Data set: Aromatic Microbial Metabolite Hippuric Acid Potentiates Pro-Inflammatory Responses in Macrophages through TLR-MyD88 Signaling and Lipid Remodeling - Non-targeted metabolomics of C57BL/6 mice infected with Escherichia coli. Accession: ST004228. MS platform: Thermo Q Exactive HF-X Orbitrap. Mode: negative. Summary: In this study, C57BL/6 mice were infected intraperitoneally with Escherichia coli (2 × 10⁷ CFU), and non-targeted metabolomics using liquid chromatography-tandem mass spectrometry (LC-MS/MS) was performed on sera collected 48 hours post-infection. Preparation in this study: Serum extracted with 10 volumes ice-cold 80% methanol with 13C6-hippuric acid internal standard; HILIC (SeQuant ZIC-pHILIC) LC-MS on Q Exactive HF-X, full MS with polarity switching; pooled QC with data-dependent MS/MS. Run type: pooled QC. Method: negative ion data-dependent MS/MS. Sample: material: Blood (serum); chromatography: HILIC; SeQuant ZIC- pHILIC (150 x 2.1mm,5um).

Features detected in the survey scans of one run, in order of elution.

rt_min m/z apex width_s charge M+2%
4.72 115.0764 4.9e6 7 - -
4.73 157.1234 5.4e6 9 - -
4.74 138.0196 4.7e6 6 - -
4.74 205.8952 5.6e5 45 - -
4.76 111.0200 6.3e6 6 1 -
4.76 117.9286 6.2e6 6 - -
4.76 103.0149 4.9e6 4 - -
4.76 75.0087 4.7e6 6 - -
4.76 360.9985 8.9e5 20 - -
4.77 89.2694 5.9e5 6 - -
4.77 88.7805 5.9e5 7 - -
4.80 112.9856 3.6e6 14 - -
4.80 342.9877 6.6e5 20 - -
4.82 115.0764 4.8e6 15 - -
4.82 101.0608 4.6e6 8 - -
4.82 254.9353 1.1e6 28 - -
4.82 245.0780 8.7e5 18 1 -
4.83 316.7792 7.5e5 31 - -
4.85 157.1234 5.2e6 7 - -
4.86 101.0607 4.8e6 5 - -
4.86 369.0612 7.2e5 17 1 -
4.86 89.0178 6.2e5 6 - -
4.86 442.9132 6.0e5 15 1 -
4.87 121.0294 4.3e6 13 - -
4.87 118.9268 2.0e6 47 - -
4.87 89.0317 4.9e5 5 - -
4.89 114.9342 3.0e6 3 - -
4.90 99.9258 6.4e5 27 - -
4.90 89.0182 4.0e5 4 - -
4.92 136.8916 2.3e6 10 - -
4.92 224.9168 2.1e6 25 - -
4.92 89.0312 6.4e5 8 - -
4.92 144.0302 6.2e5 40 - -
4.92 221.9461 4.2e5 15 - -
4.92 82.9542 3.9e5 56 - -
4.93 76.9700 8.3e5 5 - -
4.94 240.8710 4.0e5 101 - -
4.96 114.9341 3.5e6 27 - -
4.96 119.0349 1.6e6 46 - -
4.96 143.9156 5.6e5 21 - -
4.96 276.8862 4.2e5 15 1 -
4.97 158.9503 2.7e6 16 - -
4.97 115.9445 1.6e6 15 - -
4.97 161.9136 1.1e6 31 - -
4.99 101.0608 4.7e6 8 - -
4.99 227.9608 3.4e6 44 - -
4.99 155.0098 1.8e6 29 - -
4.99 84.0091 1.5e6 41 - -
4.99 135.0312 1.5e6 6 - -
4.99 118.9182 1.1e6 106 - -
4.99 76.9701 8.1e5 3 - -
4.99 288.9296 5.4e5 50 - -
5.00 194.9062 3.6e6 3 - -
5.00 73.0295 2.6e6 10 - -
5.00 118.9327 5.4e5 50 - -
5.02 135.8947 7.3e5 18 - -
5.03 135.0663 2.7e6 3 - -
5.04 112.9856 3.7e6 5 - -
5.06 193.0718 1.4e6 8 - -
5.07 115.0765 5.0e6 9 - -
5.07 101.0608 5.0e6 13 - -
5.07 171.1391 2.6e6 133 - -
5.09 75.0087 6.1e6 22 - -
5.09 216.8539 5.7e6 33 - -
5.09 157.1234 5.5e6 57 - -
5.09 135.0312 2.2e6 7 1 -
5.10 112.9856 3.9e6 6 - -
5.10 135.0663 3.1e6 10 - -
5.10 328.0166 4.9e5 92 - -
5.12 87.0452 4.3e6 8 - -
5.12 84.0091 1.5e6 6 - -
5.12 135.9709 4.5e5 117 - -
5.13 138.0196 4.8e6 23 - -
5.13 121.0295 4.3e6 3 - -
5.13 249.0076 5.4e5 20 - -
5.13 144.1111 4.7e5 199 - -
5.16 233.1548 4.4e5 214 - -
5.17 129.0921 2.5e6 58 - -
5.17 84.0091 1.6e6 3 - -
5.19 112.9856 3.5e6 10 - -
5.19 135.9450 1.2e6 196 - -
5.19 76.9701 9.5e5 22 - -
5.20 316.8902 3.9e5 63 - -
5.22 73.0295 2.4e6 6 - -
5.22 116.9266 4.3e5 9 - -
5.23 75.0087 6.2e6 15 - -
5.23 143.1077 5.1e6 64 - -
5.23 115.0765 4.9e6 10 - -
5.23 84.0091 1.6e6 7 - -
5.25 174.0989 1.5e6 5 - -
5.25 85.0295 1.2e6 14 - -
5.26 124.9914 5.7e6 9 - -
5.29 138.0196 4.8e6 10 - -
5.29 87.0452 4.3e6 9 - -
5.29 135.0663 2.8e6 6 - -
5.29 146.0459 2.2e6 17 - -
5.29 245.9713 4.1e5 40 - -
5.32 73.0295 2.3e6 7 - -
5.36 117.9287 4.6e6 9 - -
5.36 112.9856 3.1e6 8 - -
5.38 174.0989 4.7e6 7 - -
5.38 121.0295 4.2e6 3 - -
5.39 114.9341 2.0e6 9 - -
5.39 85.0295 1.2e6 4 - -
5.39 131.0349 5.0e5 27 - -
5.39 253.2176 4.0e5 3 - -
5.40 138.0197 4.8e6 5 - -
5.40 248.9708 5.0e5 16 - -
5.42 115.0765 4.7e6 22 - -
5.42 187.0725 3.2e6 7 - -
5.42 171.1391 2.3e6 13 - -
5.42 115.9207 1.4e6 15 - -
5.42 163.1129 1.3e6 159 - -
5.42 274.9675 4.1e5 17 - -
5.43 87.0452 4.5e6 32 - -
5.45 103.0149 1.9e6 10 - -
5.45 263.9971 3.8e5 15 - -
5.46 73.0295 2.6e6 7 - -
5.46 196.0728 1.1e6 47 - -
5.46 325.1845 5.3e5 129 - -
5.46 265.1481 4.5e5 64 - -
5.46 556.3265 4.3e5 3 - -
5.48 138.0197 5.0e6 9 - -
5.48 121.0295 4.3e6 8 - -
5.48 129.0193 1.7e6 16 - -
5.49 174.0990 6.4e6 9 - -
5.49 84.0091 1.6e6 17 - -
5.49 189.0405 1.0e6 34 - -
5.49 192.9114 4.7e5 33 - -
5.50 101.0608 4.8e6 15 - -
5.50 117.9287 4.5e6 6 - -
5.50 195.9059 1.3e6 37 1 -
5.50 147.0452 9.7e5 22 - -
5.52 173.0956 4.4e5 22 - -
5.53 187.0725 4.7e6 8 - -
5.53 164.8955 4.5e5 165 - -
5.55 73.0295 2.7e6 27 - -
5.55 286.9980 1.4e6 19 - -
5.55 159.8939 7.8e5 150 - -
5.56 216.8539 4.4e6 15 - -
5.57 134.8947 2.1e6 19 - -
5.60 272.8835 1.4e6 34 - -
5.62 216.8539 4.1e6 11 - -
5.62 178.8442 2.0e6 4 - -
5.63 107.9233 1.1e6 49 - -
5.63 80.9168 9.9e5 4 - -
5.65 75.0088 5.2e6 11 - -
5.65 138.0197 4.8e6 8 - -
5.65 101.0608 4.5e6 6 - -
5.65 121.0295 4.2e6 6 - -
5.65 84.0091 1.6e6 5 - -
5.66 219.1756 5.0e6 70 - -
5.66 117.9287 4.6e6 7 - -
5.66 129.0193 1.7e6 9 - -
5.66 85.0295 1.0e6 5 - -
5.66 234.8388 4.1e5 166 - -
5.68 114.9341 1.8e6 4 - -
5.69 226.0836 5.0e5 18 - -
5.72 143.9156 1.6e6 3 - -
5.75 75.0088 5.1e6 18 - -
5.75 101.0608 4.5e6 12 - -
5.76 115.0765 4.5e6 7 - -
5.76 114.9341 1.5e6 3 - -
5.78 178.0722 1.4e6 7 - -
5.79 138.0197 4.7e6 9 - -
5.79 142.9173 3.0e6 6 - -
5.79 84.0091 1.7e6 16 - -
5.79 85.0295 9.8e5 68 - -
5.80 114.9341 1.6e6 34 - -
5.82 128.0354 3.7e6 4 - -
5.85 76.9701 9.1e5 7 - -
5.86 130.0874 5.2e6 4 - -
5.86 181.8423 2.0e6 10 - -
5.86 129.0194 1.4e6 6 - -
5.89 117.9287 3.3e6 12 - -
5.89 116.0718 2.2e6 8 - -
5.92 157.1234 5.5e6 39 - -
5.92 187.0725 5.4e6 6 1 -
5.92 143.1077 4.7e6 10 - -
5.92 87.0452 4.0e6 21 - -
5.92 179.8443 2.3e6 6 - -
5.92 171.1391 2.3e6 17 - -
5.94 116.0717 2.7e6 3 - -
5.94 112.9856 2.2e6 34 1 -
5.94 137.1044 1.3e6 4 - -
5.95 142.9172 6.2e6 14 - -
5.95 103.0401 3.2e6 16 - -
5.95 266.9988 1.2e6 22 - -
5.96 140.9193 6.1e6 14 - -
5.96 138.0196 5.1e6 15 - -
5.96 121.0295 4.2e6 21 - -
5.96 73.0295 2.7e6 9 - -
5.96 181.8423 2.3e6 6 - -
5.98 101.0608 4.6e6 14 - -
5.98 129.0921 2.3e6 15 - -
5.99 84.0091 1.6e6 14 - -
5.99 182.8405 5.9e5 30 - -
6.01 187.0725 5.6e6 6 - -
6.02 137.1045 3.4e6 5 - -
6.02 116.0717 3.3e6 10 1 -
6.04 178.0722 5.0e6 18 - -
6.04 171.1391 2.0e6 8 - -
6.04 268.9968 1.1e6 22 1 -
6.05 179.8443 2.3e6 9 - -
6.05 181.8423 2.2e6 21 1 -
6.05 202.1086 5.2e5 21 - -
6.06 140.9193 5.9e6 11 1 -
6.06 143.1077 4.6e6 7 - -
6.06 128.0353 2.7e6 21 - -
6.06 176.8498 1.1e6 34 - -
6.09 129.0193 1.5e6 14 - -
6.09 76.9700 8.8e5 11 - -
6.09 143.9156 7.4e5 4 - -
6.09 264.1090 6.2e5 17 1 -
6.11 131.0906 3.4e6 9 - -
6.11 179.8443 1.9e6 7 - -
6.11 199.0377 1.6e6 5 - -
6.11 115.9207 5.5e5 53 - -
6.12 121.0295 4.0e6 8 - -
6.12 116.0717 2.5e6 8 - -
6.14 137.1045 5.4e6 15 - -
6.14 221.0668 8.6e5 41 - -
6.15 219.1756 5.2e6 41 - -
6.15 171.1391 2.0e6 7 - -
6.16 169.0983 8.6e5 161 - -
6.19 199.0378 2.2e6 5 - -
6.19 270.9462 1.7e6 30 1 99
6.19 303.6814 7.5e5 32 - -
6.19 206.0460 6.7e5 28 - -
6.19 301.6833 5.5e5 33 - -
6.21 76.9701 8.9e5 6 - -
6.21 178.8468 7.3e5 15 - -
6.22 140.9193 3.6e6 9 - -
6.22 179.8444 1.7e6 10 1 -
6.22 252.8843 6.5e5 21 - -
6.22 254.8823 6.0e5 22 - -
6.24 101.0608 4.4e6 16 - -
6.24 129.0922 2.1e6 10 - -
6.25 178.9033 1.2e6 115 - -
6.27 87.0452 3.5e6 4 - -
6.30 171.1392 1.9e6 10 - -
6.30 76.9701 1.0e6 4 - -
6.31 138.0197 4.8e6 4 - -
6.31 117.9287 3.0e6 16 - -
6.32 129.0194 1.7e6 12 - -
6.34 87.0452 3.4e6 31 - -
6.34 105.9894 1.6e6 29 - -
6.34 267.0737 5.3e5 15 - -
6.35 138.0196 4.9e6 9 - -
6.35 117.9287 3.1e6 13 - -
6.35 84.0091 1.7e6 24 - -
6.37 129.0921 2.2e6 9 - -
6.38 232.9505 5.6e5 18 - -
6.40 93.0346 6.6e6 9 - -
6.41 230.9525 5.0e5 20 - -
6.42 250.9516 1.6e6 15 1 -
6.42 254.0156 5.7e5 22 - -
6.42 214.0220 5.0e5 15 - -
6.44 129.0194 1.6e6 3 - -
6.44 96.9697 1.2e6 25 - -
6.44 118.9182 8.9e5 27 - -
6.45 137.1045 4.8e6 11 - -
6.45 136.8917 4.6e6 4 - -
6.45 76.9701 1.1e6 10 - -
6.47 216.8539 3.0e6 33 - -
6.47 217.8541 6.0e5 32 - -
6.48 294.8313 1.0e6 21 1 -
6.50 143.1078 4.2e6 5 - -
6.50 121.0295 4.2e6 9 - -
6.50 135.8948 3.3e6 4 - -
6.50 262.9867 2.5e6 12 1 3
6.50 132.9002 1.5e6 4 - -
6.50 129.0194 1.5e6 7 - -
6.50 114.9341 1.3e6 18 - -
6.50 244.9855 6.1e5 15 - -
6.50 242.9875 6.1e5 14 - -
6.50 226.0570 4.1e5 10 - -
6.51 179.0212 4.6e5 35 - -
6.51 113.0244 4.2e5 25 - -
6.53 75.0088 1.9e6 6 - -
6.53 137.8918 1.8e6 4 - -
6.54 96.9698 5.7e6 4 - -
6.54 115.0765 4.0e6 9 - -
6.54 199.0380 3.8e6 7 - -
6.54 89.0245 3.3e6 18 - -
6.54 112.9858 1.6e6 8 - -
6.55 101.0608 4.3e6 13 - -
6.57 96.9774 6.3e5 181 - -
6.57 136.0403 5.1e5 11 - -
6.57 159.8939 4.3e5 30 - -
6.58 138.0196 4.8e6 9 - -
6.60 199.0378 4.7e6 10 1 19
6.60 219.1756 4.5e6 65 - -
6.60 84.0091 1.8e6 11 - -
6.60 76.9701 1.1e6 8 - -
6.61 95.9802 1.1e6 196 - -
6.64 98.9668 5.7e6 6 - -
6.64 148.0438 5.5e6 5 - -
6.64 75.0087 1.9e6 9 - -
6.65 171.1391 1.7e6 46 - -
6.65 76.9700 1.0e6 6 - -
6.67 129.0921 2.3e6 59 1 -
6.67 273.8833 5.8e5 35 - -
6.68 272.8835 3.0e6 38 - -
6.70 115.0764 3.9e6 3 - -
6.70 101.0607 3.8e6 3 - -
6.70 197.8080 2.5e6 3 - -
6.70 195.8109 1.9e6 3 - -
6.70 154.0575 1.6e6 8 - -
6.70 199.8050 1.2e6 4 - -
6.70 350.8608 5.1e5 23 - -
6.72 93.0346 6.5e6 14 - -
6.72 138.0196 4.6e6 15 - -
6.72 134.9071 4.4e5 6 - -
6.74 101.0608 4.0e6 8 - -
6.74 115.0765 3.5e6 7 - -
6.75 199.0379 4.1e6 9 - -
6.77 163.0613 2.6e6 6 - -
6.77 154.0576 1.9e6 10 - -
6.78 75.0088 1.7e6 34 - -
6.79 157.1234 4.4e6 11 - -
6.79 121.0295 3.5e6 24 - -
6.81 143.1077 3.9e6 10 - -
6.81 197.8080 1.5e6 5 - -
6.81 195.8109 1.0e6 6 - -
6.81 199.8051 6.2e5 6 - -
6.81 135.3518 5.9e5 4 - -
6.82 89.0244 3.1e6 11 - -
6.82 195.9059 2.4e6 57 - -
6.82 80.9168 1.4e6 13 - -
6.85 134.9072 6.3e5 12 - -
6.87 115.0764 3.8e6 6 - -
6.88 242.0784 1.3e6 12 - -
6.89 105.0193 6.6e5 31 - -
6.92 138.8957 4.2e5 55 - -
6.94 138.0196 4.2e6 25 - -
6.94 259.1301 3.4e6 8 1 -
6.94 87.0452 2.9e6 10 - -
6.94 152.9958 2.4e6 22 - -
6.94 197.0820 5.3e5 9 - -
6.95 93.0346 5.4e6 5 - -
6.95 157.1234 3.9e6 15 - -
6.95 173.0568 3.5e6 8 1 -
6.95 102.0560 1.2e6 100 - -
6.95 192.9114 8.5e5 52 - -
6.95 278.0551 7.1e5 13 - -
6.95 495.1199 3.8e5 9 - -
6.97 244.0657 8.6e5 11 1 -
6.97 167.8366 5.2e5 10 - -
6.97 169.8336 5.2e5 21 - -
6.99 91.0221 5.7e6 14 - -
6.99 93.0346 5.3e6 8 - -
6.99 153.0306 9.7e5 11 - -
6.99 348.0874 6.8e5 10 - -
7.02 96.9710 9.4e5 4 - -
7.02 134.9072 5.9e5 17 - -
7.02 298.0933 5.6e5 9 1 -
7.04 101.0608 3.5e6 13 - -
7.04 89.0245 2.8e6 13 - -
7.04 138.8900 2.0e6 56 - -
7.04 134.4399 6.2e5 8 - -
7.04 96.9772 5.9e5 6 - -
7.04 187.0976 5.3e5 8 - -
7.04 154.0370 4.6e5 34 - -
7.05 208.9347 5.5e6 10 - -
7.05 91.0221 5.2e6 3 - -
7.05 293.1146 2.9e6 7 1 -
7.05 155.8656 1.5e6 49 - -
7.05 116.0505 1.1e6 13 1 -
7.05 181.0368 5.7e5 10 - -
7.05 300.0397 5.2e5 32 - -
7.05 134.9081 4.9e5 3 - -
7.05 134.8852 4.1e5 20 - -
7.07 256.0595 1.5e6 15 1 31
7.07 261.0414 6.6e5 13 - -
7.07 134.8820 6.2e5 14 - -
7.07 167.8367 6.1e5 25 - -
7.07 294.9936 5.1e5 29 - -
7.08 136.8986 8.9e5 5 - -
7.10 179.0562 3.2e6 8 1 -
7.10 241.0565 6.7e5 14 1 -
7.11 116.0717 2.8e6 4 - -
7.11 239.0595 2.1e6 12 - -
7.11 96.9772 6.3e5 9 - -
7.12 87.0452 2.7e6 14 - -
7.12 153.8686 2.4e6 52 - -
7.12 149.0455 1.9e6 8 - -
7.12 170.9969 8.6e5 36 - -
7.12 105.9699 5.1e5 36 - -
7.12 652.1365 4.4e5 30 - -
7.13 91.0221 5.4e6 7 - -
7.13 93.0346 5.0e6 12 - -
7.15 119.0350 1.2e6 7 - -
7.15 99.9258 4.9e5 9 - -
7.16 146.0822 8.5e5 13 - -
7.16 269.0548 8.0e5 10 - -
7.16 132.9544 6.1e5 18 - -
7.16 188.0929 5.5e5 38 - -
7.18 130.9573 1.5e6 32 - -
7.18 315.0725 5.6e5 9 - -
